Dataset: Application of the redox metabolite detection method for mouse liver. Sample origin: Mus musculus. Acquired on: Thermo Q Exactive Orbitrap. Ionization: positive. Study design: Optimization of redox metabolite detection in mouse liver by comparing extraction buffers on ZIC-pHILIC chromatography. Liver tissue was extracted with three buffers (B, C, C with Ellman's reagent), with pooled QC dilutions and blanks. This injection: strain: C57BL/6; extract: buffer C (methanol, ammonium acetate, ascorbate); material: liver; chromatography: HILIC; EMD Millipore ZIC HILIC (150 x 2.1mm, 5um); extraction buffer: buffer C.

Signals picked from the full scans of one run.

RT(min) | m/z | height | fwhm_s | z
9.77 | 216.063 | 1.9e6 | 15 | 1
9.77 | 249.108 | 6.2e5 | 15 | 1
9.79 | 399.144 | 9.4e6 | 12 | 1
9.79 | 206.055 | 1.3e6 | 13 | 1
9.79 | 582.061 | 5.5e5 | 13 | 1
9.82 | 74.096 | 8.6e6 | 6 | -
9.82 | 560.079 | 4.7e6 | 15 | 1
9.82 | 262.050 | 3.3e6 | 15 | 1
9.82 | 367.139 | 2.3e6 | 9 | 1
9.82 | 123.055 | 8.6e5 | 9 | -
9.82 | 298.097 | 3.7e5 | 22 | -
9.84 | 184.073 | 1.2e8 | 17 | 1
9.84 | 185.071 | 3.4e5 | 15 | -
9.87 | 378.069 | 8.2e5 | 12 | 1
9.87 | 114.091 | 7.5e5 | 123 | -
9.87 | 125.000 | 3.9e5 | 17 | -
9.89 | 184.065 | 9.4e5 | 13 | -
9.89 | 134.045 | 8.4e5 | 13 | 1
9.89 | 184.080 | 5.3e5 | 13 | -
9.89 | 144.066 | 3.7e5 | 28 | -
9.92 | 176.103 | 2.0e6 | 18 | 1
9.92 | 162.076 | 1.0e6 | 17 | 1
9.92 | 306.058 | 4.0e5 | 11 | -
9.92 | 388.998 | 3.7e5 | 15 | -
9.94 | 159.076 | 1.6e6 | 18 | 1
9.94 | 184.084 | 4.1e5 | 10 | -
9.97 | 173.021 | 1.2e7 | 13 | 1
9.97 | 195.003 | 3.0e6 | 13 | 1
9.97 | 333.140 | 2.0e6 | 12 | 1
9.97 | 345.034 | 2.0e6 | 12 | 1
9.97 | 306.129 | 7.6e5 | 14 | 1
9.97 | 367.016 | 7.3e5 | 12 | 1
9.97 | 342.139 | 5.1e5 | 10 | -
9.97 | 140.011 | 4.8e5 | 13 | -
9.97 | 250.998 | 4.3e5 | 16 | -
9.99 | 428.036 | 5.4e6 | 13 | 1
9.99 | 98.984 | 2.8e6 | 9 | -
9.99 | 218.079 | 5.6e5 | 13 | -
9.99 | 218.150 | 5.3e5 | 16 | 1
9.99 | 164.074 | 4.9e5 | 21 | 1
9.99 | 450.019 | 4.0e5 | 15 | -
10.03 | 497.057 | 7.0e5 | 12 | 1
10.03 | 519.039 | 4.3e5 | 12 | 1
10.10 | 325.043 | 4.4e6 | 15 | 1
10.10 | 249.063 | 4.4e5 | 17 | 1
10.10 | 245.113 | 3.5e5 | 15 | -
10.14 | 74.096 | 5.9e6 | 9 | -
10.14 | 608.089 | 2.4e6 | 15 | 1
10.14 | 204.087 | 1.4e6 | 15 | 1
10.14 | 347.025 | 6.5e5 | 18 | 1
10.14 | 276.119 | 5.2e5 | 15 | 1
10.14 | 138.055 | 4.8e5 | 15 | -
10.18 | 205.082 | 6.4e6 | 15 | 1
10.18 | 489.115 | 3.6e6 | 13 | 1
10.18 | 166.071 | 9.0e5 | 20 | 1
10.18 | 630.071 | 6.1e5 | 18 | 1
10.21 | 176.067 | 1.7e6 | 13 | 1
10.21 | 353.112 | 4.9e5 | 11 | 1
10.25 | 357.122 | 3.5e5 | 20 | -
10.29 | 365.105 | 3.6e5 | 26 | 1
10.32 | 175.083 | 1.5e6 | 15 | 1
10.32 | 137.046 | 1.3e6 | 9 | -
10.36 | 74.096 | 5.8e6 | 11 | -
10.40 | 349.054 | 3.5e6 | 15 | 1
10.40 | 371.036 | 1.1e6 | 15 | 1
10.47 | 277.139 | 2.1e6 | 13 | 1
10.47 | 142.026 | 4.2e5 | 7 | -
10.54 | 164.008 | 3.5e5 | 15 | -
10.58 | 74.096 | 4.5e6 | 7 | -
10.58 | 142.026 | 9.9e5 | 11 | -
10.61 | 324.059 | 5.0e5 | 31 | 1
10.65 | 283.019 | 9.9e5 | 20 | 1
10.65 | 379.084 | 6.4e5 | 18 | 1
10.65 | 374.129 | 5.4e5 | 15 | 1
10.65 | 142.948 | 3.6e5 | 26 | -
10.69 | 335.073 | 4.6e5 | 13 | 1
10.76 | 74.096 | 4.9e6 | 13 | -
10.76 | 342.139 | 4.3e6 | 9 | 1
10.76 | 309.129 | 2.3e6 | 9 | 1
10.76 | 319.150 | 2.3e6 | 9 | -
10.76 | 305.134 | 1.9e6 | 9 | 1
10.76 | 118.086 | 1.2e6 | 9 | -
10.76 | 258.110 | 6.8e5 | 9 | -
10.76 | 162.112 | 5.9e5 | 9 | -
10.76 | 335.144 | 4.6e5 | 9 | -
10.76 | 323.145 | 4.4e5 | 9 | -
10.76 | 252.108 | 4.2e5 | 9 | -
10.76 | 234.097 | 4.1e5 | 9 | -
10.76 | 132.077 | 3.3e5 | 9 | -
10.80 | 243.026 | 5.0e5 | 24 | 1
10.87 | 219.005 | 1.7e6 | 15 | 1
10.87 | 313.029 | 1.3e6 | 15 | 1
10.87 | 237.016 | 9.8e5 | 15 | 1
10.87 | 273.037 | 7.8e5 | 15 | 1
10.87 | 233.149 | 3.3e5 | 13 | -
10.91 | 447.067 | 6.5e5 | 15 | 1
10.98 | 104.107 | 3.7e6 | 7 | -
10.98 | 405.009 | 2.0e6 | 15 | 1
10.98 | 422.036 | 9.0e5 | 15 | 1
10.98 | 584.088 | 8.2e5 | 15 | 1
